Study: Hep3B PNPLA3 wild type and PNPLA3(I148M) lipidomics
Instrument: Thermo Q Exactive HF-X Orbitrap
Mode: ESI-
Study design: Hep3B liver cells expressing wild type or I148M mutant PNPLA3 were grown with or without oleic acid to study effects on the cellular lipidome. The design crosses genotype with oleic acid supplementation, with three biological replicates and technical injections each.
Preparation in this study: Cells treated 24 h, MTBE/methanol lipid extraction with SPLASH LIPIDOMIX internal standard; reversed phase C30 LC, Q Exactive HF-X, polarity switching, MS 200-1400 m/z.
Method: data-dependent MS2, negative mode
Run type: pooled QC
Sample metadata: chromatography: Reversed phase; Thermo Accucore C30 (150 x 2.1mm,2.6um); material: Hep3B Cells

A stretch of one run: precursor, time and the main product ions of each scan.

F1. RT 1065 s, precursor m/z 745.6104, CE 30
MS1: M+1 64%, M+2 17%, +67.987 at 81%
302.827 100
666.902 32
163.851 32
217.747 31
137.892 31
315.844 30
351.676 29
87.078 28
102.874 26
152.808 26
53.903 26
128.126 26
54.028 25

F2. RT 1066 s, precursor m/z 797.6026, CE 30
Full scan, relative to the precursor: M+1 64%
112.985 100
302.830 33
668.371 19
435.494 18
460.948 18
735.160 17
98.059 16
241.068 16
237.183 15
325.789 15
637.448 15
665.061 14
405.135 14
249.086 14

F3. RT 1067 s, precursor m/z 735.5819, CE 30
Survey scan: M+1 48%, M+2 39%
302.833 100
701.608 48
62.057 41
421.358 35
156.191 33
172.900 32
294.984 32
331.012 32
665.300 31
231.902 29
86.014 28

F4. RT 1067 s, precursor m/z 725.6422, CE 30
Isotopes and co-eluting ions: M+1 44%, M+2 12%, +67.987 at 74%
377.467 100
701.923 92
443.711 87
533.797 87
648.967 83
556.469 83
720.405 80
668.668 79
574.786 75
434.163 73
720.778 73
65.918 73
134.992 68

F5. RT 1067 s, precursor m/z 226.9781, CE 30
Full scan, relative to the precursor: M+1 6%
112.984 100
68.995 15
158.978 4

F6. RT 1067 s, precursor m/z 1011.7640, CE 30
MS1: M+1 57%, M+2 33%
281.249 100
255.233 30
302.834 18
445.460 13
648.724 12
501.414 12
275.902 12
723.642 12
291.708 12
443.514 11
212.972 11

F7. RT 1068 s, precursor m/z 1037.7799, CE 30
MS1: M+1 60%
281.248 100
302.830 38
705.158 11
84.908 11
825.237 10
636.551 10
625.837 9
353.668 9
1026.925 9
409.433 9
81.945 9
172.004 9
118.881 8
95.867 7

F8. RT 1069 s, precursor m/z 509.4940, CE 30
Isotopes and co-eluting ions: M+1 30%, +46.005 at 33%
210.903 100
399.164 44
216.989 39
487.204 37
191.781 35
148.849 33
97.946 32
57.946 32

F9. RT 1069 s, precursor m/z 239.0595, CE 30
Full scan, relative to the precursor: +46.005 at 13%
223.028 100
206.942 34
164.895 29
102.956 25
195.138 20
67.040 15
107.969 15
118.021 14
119.882 14
51.065 14

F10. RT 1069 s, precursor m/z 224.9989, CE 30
111.005 100
164.895 93
224.998 69
148.900 58
181.008 54
127.011 29
115.078 24
175.107 24
118.989 22

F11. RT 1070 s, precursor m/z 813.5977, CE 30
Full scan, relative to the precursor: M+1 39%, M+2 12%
112.984 100
302.824 48
68.995 34
62.065 20
701.448 19
298.356 16
209.230 16
507.354 14
94.060 13
187.120 12
92.117 12

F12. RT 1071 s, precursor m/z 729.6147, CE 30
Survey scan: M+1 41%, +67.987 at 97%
302.828 100
701.475 34
703.007 28
718.932 27
371.764 26
340.891 26
75.928 26
133.045 25
621.809 25
59.043 23
96.867 22

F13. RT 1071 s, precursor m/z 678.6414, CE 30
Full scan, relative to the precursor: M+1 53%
302.824 100
302.842 92
559.503 56
569.849 55
474.776 54
396.097 52
427.464 51
126.022 47
123.135 46
342.247 45
185.776 44
193.190 44
55.970 41

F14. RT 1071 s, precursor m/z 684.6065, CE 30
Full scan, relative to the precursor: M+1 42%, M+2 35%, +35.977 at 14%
302.826 100
565.940 100
350.061 95
469.909 93
290.048 90
199.933 90
152.807 89
271.989 88
343.826 86
213.171 82
93.892 80
409.370 78
126.132 78

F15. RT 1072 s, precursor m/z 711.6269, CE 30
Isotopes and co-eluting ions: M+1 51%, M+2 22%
61.987 100
302.832 44
706.567 34
292.726 34
296.171 34
447.482 33
54.948 33
149.146 30
69.060 28

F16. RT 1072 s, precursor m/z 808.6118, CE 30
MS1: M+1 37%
302.835 100
115.920 34
62.087 32
702.240 28
292.181 27
256.099 27
104.051 24
785.926 24
87.932 23
291.101 22
290.134 22
60.936 21
100.955 21
67.925 19

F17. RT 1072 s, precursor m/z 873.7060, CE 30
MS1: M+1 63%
302.826 100
701.771 90
338.325 79
595.132 77
226.959 77

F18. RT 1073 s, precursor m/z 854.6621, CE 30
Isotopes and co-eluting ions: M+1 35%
302.837 100
281.249 64
302.817 61
702.569 50
828.348 36
62.085 34
697.459 33
720.085 33
106.975 31
62.084 31
135.919 30
390.263 29
135.069 27

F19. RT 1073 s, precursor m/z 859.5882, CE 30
214.856 100
799.669 66
168.042 57
806.072 30
369.895 29
748.614 29
250.116 28
585.483 27
243.263 27
162.203 26
255.771 25
78.050 24
141.009 23
143.188 23

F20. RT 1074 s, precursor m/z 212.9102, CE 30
168.989 100
118.923 24
212.910 20

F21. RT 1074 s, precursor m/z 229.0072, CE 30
112.984 100
182.988 40
196.916 13
68.995 13
163.045 7
181.108 5
117.879 5
108.963 5
151.180 5
83.938 5

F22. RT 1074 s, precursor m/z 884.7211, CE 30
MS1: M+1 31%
507.050 100
745.249 96
74.029 92
451.514 91
554.577 90
485.005 86
271.044 86
89.023 80
158.206 71

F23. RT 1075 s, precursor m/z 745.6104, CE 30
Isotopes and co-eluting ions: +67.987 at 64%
211.065 100
211.077 58
302.825 41
141.155 18
211.051 17
194.144 16
53.026 15
258.140 15
286.962 15
121.961 14
75.997 13

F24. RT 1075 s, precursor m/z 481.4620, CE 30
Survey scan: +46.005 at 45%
214.860 100
99.937 27
245.277 25
368.758 24
393.784 24
128.073 23
77.954 21

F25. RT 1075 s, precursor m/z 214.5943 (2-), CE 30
302.830 100
161.279 99
330.917 80
162.591 71
363.719 71
65.015 71
152.364 70
395.181 70
75.364 69
366.623 66
59.102 64
74.396 64
52.896 63
196.531 63

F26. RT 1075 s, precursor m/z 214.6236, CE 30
62.071 100
127.810 95
64.520 84
121.801 83
169.035 79
69.678 77
125.100 71

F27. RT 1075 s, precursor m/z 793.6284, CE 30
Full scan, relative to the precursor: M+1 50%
302.826 100
112.984 78
702.024 75
380.779 49
782.545 46
507.036 40
246.863 40
302.848 36

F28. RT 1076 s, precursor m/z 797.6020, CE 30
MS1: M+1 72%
302.828 100
112.985 97
742.449 37
265.232 34
129.964 33
122.990 31
204.906 31
68.994 30
202.179 28

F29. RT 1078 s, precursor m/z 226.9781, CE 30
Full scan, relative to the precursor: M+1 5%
112.984 100
68.995 19

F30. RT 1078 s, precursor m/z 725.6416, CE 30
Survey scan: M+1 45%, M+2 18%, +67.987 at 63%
302.830 100
701.087 32
531.351 26
410.889 25
62.059 24
570.826 23
512.387 22
71.907 22
503.991 22
88.097 21
56.891 21
102.860 19
259.152 19
132.956 19

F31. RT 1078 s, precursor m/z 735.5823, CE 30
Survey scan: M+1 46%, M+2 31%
302.829 100
216.789 72
497.239 71
353.260 68
202.213 68
493.034 67
237.280 66
249.103 62
90.097 61
95.028 58

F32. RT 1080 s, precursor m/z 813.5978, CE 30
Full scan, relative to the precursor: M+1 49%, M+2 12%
112.984 100
68.995 32
302.825 22
673.112 15
327.377 15
433.236 15
378.467 15
515.136 14
147.029 14
147.094 13
316.395 13
379.934 13
229.042 13
120.919 12

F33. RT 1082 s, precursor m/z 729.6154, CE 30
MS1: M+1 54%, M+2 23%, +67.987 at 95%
214.615 100
302.832 77
214.626 67
352.460 47
212.537 45
132.392 42
51.285 42
390.793 41
75.146 39
301.403 39
198.176 38
184.429 37
134.487 37
223.358 37

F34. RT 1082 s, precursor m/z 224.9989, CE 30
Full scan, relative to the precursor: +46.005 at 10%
224.999 100
111.005 98
164.895 90
148.899 57
181.007 54
163.887 54
130.992 39
79.965 31
90.915 23

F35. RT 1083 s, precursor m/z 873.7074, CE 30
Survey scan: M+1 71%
302.828 100
500.663 60
321.690 57
278.845 57
270.977 54
354.017 51
184.806 47
154.031 46
90.858 42
188.076 42

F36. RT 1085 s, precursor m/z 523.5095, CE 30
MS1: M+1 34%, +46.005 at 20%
210.825 100
302.830 100
210.851 69
523.511 68
505.320 59
121.102 55
57.050 52
169.150 51
340.207 49
74.019 49

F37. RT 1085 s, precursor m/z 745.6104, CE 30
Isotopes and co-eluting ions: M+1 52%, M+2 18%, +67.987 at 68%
302.836 100
443.045 67
409.224 65
98.097 65
97.886 64
305.106 62
125.910 62
178.144 59
174.116 59
71.044 58
81.924 52

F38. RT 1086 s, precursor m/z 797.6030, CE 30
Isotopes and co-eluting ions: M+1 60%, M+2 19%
112.984 100
302.837 73
68.995 33
701.124 31
357.008 28
461.970 26
102.864 24
220.862 24
690.110 24
149.124 24
62.056 24

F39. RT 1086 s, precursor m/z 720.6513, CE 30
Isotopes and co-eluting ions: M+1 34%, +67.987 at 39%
214.906 100
556.754 31
602.922 29
61.952 25

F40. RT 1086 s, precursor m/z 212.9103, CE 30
168.989 100
118.923 29
212.910 18
112.985 6

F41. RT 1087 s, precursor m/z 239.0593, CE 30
223.028 100
195.138 25
206.942 16
182.093 14

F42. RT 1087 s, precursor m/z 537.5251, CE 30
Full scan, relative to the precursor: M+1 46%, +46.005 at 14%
210.762 100
302.829 69
537.522 63
404.915 48
284.289 47
445.206 46
189.230 45
449.252 44
449.866 44
270.165 43
175.163 42
335.820 39
257.319 39
83.936 38

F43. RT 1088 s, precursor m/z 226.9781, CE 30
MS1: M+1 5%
112.984 100
68.995 19

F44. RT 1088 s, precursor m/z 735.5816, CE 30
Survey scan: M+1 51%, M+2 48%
302.823 100
701.627 50
630.817 43
458.135 38
62.057 35
58.930 34
600.885 33
246.870 32
121.895 30
58.070 30

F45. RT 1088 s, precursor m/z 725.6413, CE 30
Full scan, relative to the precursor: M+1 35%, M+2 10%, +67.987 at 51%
302.830 100
211.868 99
618.561 89
396.877 85
503.844 80
55.050 78
493.710 78
54.925 76
275.876 75
192.992 73
94.057 70

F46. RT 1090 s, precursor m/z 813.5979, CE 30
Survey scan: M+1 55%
112.985 100
302.834 36
68.995 34
771.408 22
562.472 19
182.947 18
358.331 18
81.071 18
132.132 16
99.055 16
62.003 15
298.958 15
152.061 15

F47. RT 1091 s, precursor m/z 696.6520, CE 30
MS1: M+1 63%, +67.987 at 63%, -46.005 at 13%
302.834 100
368.160 95
356.768 95
370.688 86
495.298 85
96.023 84
205.167 81
76.995 79
195.042 77
117.064 70

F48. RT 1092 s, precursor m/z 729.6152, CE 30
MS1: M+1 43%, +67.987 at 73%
302.824 100
234.248 75
121.065 75
212.104 74
483.319 73
249.233 73
55.992 70
388.444 69
381.414 66
105.893 64

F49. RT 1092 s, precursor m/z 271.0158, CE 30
112.984 100
219.010 10
238.870 10
188.996 9
107.035 8

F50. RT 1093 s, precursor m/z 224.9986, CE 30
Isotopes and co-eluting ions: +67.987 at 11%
111.005 100
164.895 63
224.999 53
148.900 34
163.887 34
130.992 31
181.008 29
59.021 22
174.065 22
192.890 21
121.093 20
60.977 18

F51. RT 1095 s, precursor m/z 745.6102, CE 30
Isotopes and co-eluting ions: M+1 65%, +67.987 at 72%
302.829 100
221.908 41
439.471 40
190.127 39
212.776 34
385.989 34
502.355 31
104.082 30
72.080 30
141.919 29

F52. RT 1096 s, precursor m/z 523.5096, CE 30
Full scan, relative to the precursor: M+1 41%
523.510 100
325.304 85
230.746 78
413.930 75
128.060 74
296.193 70

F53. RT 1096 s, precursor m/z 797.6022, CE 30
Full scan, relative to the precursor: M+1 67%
112.984 100
305.997 28
302.824 26
601.654 25
181.060 25
60.971 25
87.119 24
259.925 24
145.904 24
71.982 24
501.432 24

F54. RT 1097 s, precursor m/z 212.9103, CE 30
168.989 100
118.923 30
212.910 21

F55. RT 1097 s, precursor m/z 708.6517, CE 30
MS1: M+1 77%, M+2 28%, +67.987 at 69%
500.976 100
309.067 85
467.018 84
302.829 81
238.960 80
203.934 80
176.038 76
602.511 74
331.338 72
74.919 69

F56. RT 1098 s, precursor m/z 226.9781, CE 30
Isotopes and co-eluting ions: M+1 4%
112.984 100
68.995 16
210.777 13

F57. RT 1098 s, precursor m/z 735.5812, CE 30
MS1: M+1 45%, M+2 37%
302.835 100
725.021 67
537.324 57
283.695 55
270.775 55
188.845 49
105.944 49

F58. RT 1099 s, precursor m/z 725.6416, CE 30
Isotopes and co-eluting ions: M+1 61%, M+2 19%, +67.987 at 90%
302.823 100
379.145 74
633.207 69
467.881 60

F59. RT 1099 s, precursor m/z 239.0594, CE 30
223.028 100
164.895 20
206.942 18
195.139 14
102.956 12
228.751 11
151.000 10
237.143 10

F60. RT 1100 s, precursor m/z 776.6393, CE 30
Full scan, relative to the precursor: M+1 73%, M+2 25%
112.984 100
302.824 64
68.995 55
587.161 42
170.818 36
302.840 36
272.831 33

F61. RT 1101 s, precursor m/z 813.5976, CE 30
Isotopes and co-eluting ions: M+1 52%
112.985 100
68.994 28
302.831 26
57.019 24
500.775 23
483.385 21
448.087 20
727.062 20
143.837 20
258.819 19
128.091 16

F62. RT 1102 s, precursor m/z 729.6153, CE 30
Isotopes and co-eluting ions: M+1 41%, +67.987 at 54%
302.834 100
214.620 67
214.630 51
67.249 30
52.804 30
180.459 30
59.153 29
166.155 28
314.180 28
301.461 28
54.587 27
162.276 27
57.358 27
57.504 26

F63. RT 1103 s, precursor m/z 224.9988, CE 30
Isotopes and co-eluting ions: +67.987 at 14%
111.005 100
224.998 89
164.895 69
163.887 51
192.889 50
181.007 47
62.084 43
87.926 36
155.915 34
197.206 29
126.866 29
124.838 29
148.900 29
68.995 29

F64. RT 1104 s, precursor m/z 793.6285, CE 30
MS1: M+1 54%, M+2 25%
302.836 100
112.985 49
302.816 35
62.070 30
381.075 29
457.296 28

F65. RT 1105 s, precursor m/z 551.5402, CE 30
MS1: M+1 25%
551.533 100
302.840 88
59.013 81
101.960 81
537.754 72
55.015 70
183.127 65
392.979 64
51.007 62

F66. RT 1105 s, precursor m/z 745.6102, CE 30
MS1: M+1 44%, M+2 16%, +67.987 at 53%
577.739 100
523.194 83
178.012 82
129.093 74

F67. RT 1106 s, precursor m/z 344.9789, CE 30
280.983 100
302.837 44
238.829 40
70.992 34
278.192 33
98.016 33
97.006 32

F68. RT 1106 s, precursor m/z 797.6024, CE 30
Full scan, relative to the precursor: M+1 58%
112.985 100
302.829 76
538.071 29
382.238 26
249.094 26
424.376 25
90.091 24
494.288 23
203.939 23
79.042 22
77.019 21
145.838 21

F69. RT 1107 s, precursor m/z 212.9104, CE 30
168.989 100
210.916 29
118.923 29
212.910 23
210.904 19
134.901 4

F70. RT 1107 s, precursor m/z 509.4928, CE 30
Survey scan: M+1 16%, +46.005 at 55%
456.722 100
433.157 98
509.493 94
198.812 90
416.696 88
500.721 71
245.778 67
62.895 64

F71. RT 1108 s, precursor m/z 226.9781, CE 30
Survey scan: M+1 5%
112.984 100
68.995 17

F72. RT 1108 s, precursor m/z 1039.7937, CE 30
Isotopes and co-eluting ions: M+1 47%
281.249 100
756.450 16
789.722 14
294.341 12
731.302 12
190.999 11
442.209 11
502.887 11
167.054 11
407.279 11
662.529 11
640.647 11
302.835 11
115.112 11

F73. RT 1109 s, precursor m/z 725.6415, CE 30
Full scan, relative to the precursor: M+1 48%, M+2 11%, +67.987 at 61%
302.838 100
62.059 66
701.761 48
687.072 40
669.867 38
318.348 37
491.275 36
641.142 35
124.898 35
245.104 31
52.006 31

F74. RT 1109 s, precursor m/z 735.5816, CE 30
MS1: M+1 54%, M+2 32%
302.820 100
302.842 87
715.049 68
503.277 29
408.975 28
724.192 27
363.286 27
623.009 25
341.292 25
578.865 25
169.150 24
138.179 24
287.093 23
128.953 23

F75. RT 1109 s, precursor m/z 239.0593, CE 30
223.028 100
195.139 20
164.895 18
102.956 15
214.165 13
107.048 10
77.937 10
66.048 10
76.928 10
62.919 9
69.002 9
214.203 9

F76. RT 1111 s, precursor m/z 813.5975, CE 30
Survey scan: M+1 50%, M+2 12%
302.836 100
112.985 86
302.817 55
702.236 49
68.995 34
721.183 31
62.089 31
295.722 31
210.786 25
126.905 25
229.174 25
193.971 23

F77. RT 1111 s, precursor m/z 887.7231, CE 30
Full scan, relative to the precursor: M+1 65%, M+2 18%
302.822 100
685.787 91
503.180 90
601.823 81
558.394 78
114.093 77
391.819 76
618.500 74
304.242 72
618.790 71
142.897 69
74.057 68

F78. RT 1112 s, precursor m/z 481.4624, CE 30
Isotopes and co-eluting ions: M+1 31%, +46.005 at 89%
211.059 100
481.462 79
302.822 77
302.839 69
211.076 61
401.737 54
153.924 54
65.047 54
210.212 53
264.107 49
88.927 45

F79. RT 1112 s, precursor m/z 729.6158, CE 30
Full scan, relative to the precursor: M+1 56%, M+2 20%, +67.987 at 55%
302.824 100
297.995 79
117.850 76
566.157 71
50.978 67

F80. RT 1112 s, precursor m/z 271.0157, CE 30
112.984 100
68.995 12
54.054 7
52.991 7
236.846 7
127.163 6

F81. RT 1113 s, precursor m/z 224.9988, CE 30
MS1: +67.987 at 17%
111.005 100
224.999 89
164.895 61
163.887 52
111.040 20
211.790 20
73.102 18
93.116 17

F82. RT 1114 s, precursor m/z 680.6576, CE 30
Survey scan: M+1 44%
302.828 100
572.716 97
329.714 86
516.354 83
137.008 82
97.909 81
510.177 81
265.751 80
370.097 77
651.296 76
79.946 75
296.048 73
227.739 69
116.124 68

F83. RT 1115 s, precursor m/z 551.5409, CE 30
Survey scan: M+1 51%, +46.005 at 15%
302.827 100
240.102 77
125.009 72
209.945 71
55.083 68
126.829 65
125.014 58

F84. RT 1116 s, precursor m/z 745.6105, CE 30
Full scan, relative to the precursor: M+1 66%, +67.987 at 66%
302.824 100
436.674 41
384.442 36
608.341 35
599.427 35
273.078 34
218.246 32
206.083 31
248.915 31
102.863 30
56.920 30
65.046 28
58.070 27

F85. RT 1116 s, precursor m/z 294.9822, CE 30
230.986 100
214.627 92
214.616 42
287.385 32
112.985 31
95.410 31
59.741 31
92.457 29
67.311 29
61.576 28
283.344 26

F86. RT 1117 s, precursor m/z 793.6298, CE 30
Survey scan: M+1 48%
112.985 100
298.951 68
550.453 66
371.953 65
506.467 63
71.887 61
417.068 61
538.049 61
367.851 59
110.034 59
221.856 59
78.967 58
125.974 57
463.062 57

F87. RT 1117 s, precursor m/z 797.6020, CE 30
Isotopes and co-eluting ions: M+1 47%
302.830 100
112.984 91
68.995 44
471.164 38
652.598 36
225.000 30

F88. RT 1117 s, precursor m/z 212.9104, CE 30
168.988 100
118.923 32
212.910 22
166.993 4
84.965 4

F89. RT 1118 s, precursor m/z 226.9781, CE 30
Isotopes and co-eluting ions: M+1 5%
112.984 100
68.995 19

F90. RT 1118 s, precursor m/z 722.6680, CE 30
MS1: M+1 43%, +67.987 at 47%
552.254 100
445.784 96
563.433 90
205.955 88
158.037 88
476.161 87
56.979 86

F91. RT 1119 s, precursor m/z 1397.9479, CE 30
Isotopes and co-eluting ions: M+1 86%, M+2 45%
253.217 100
152.995 55
279.233 54
281.249 32
389.209 16
415.228 14
583.255 9
437.344 9
569.827 8
328.896 8
138.924 8
437.868 8
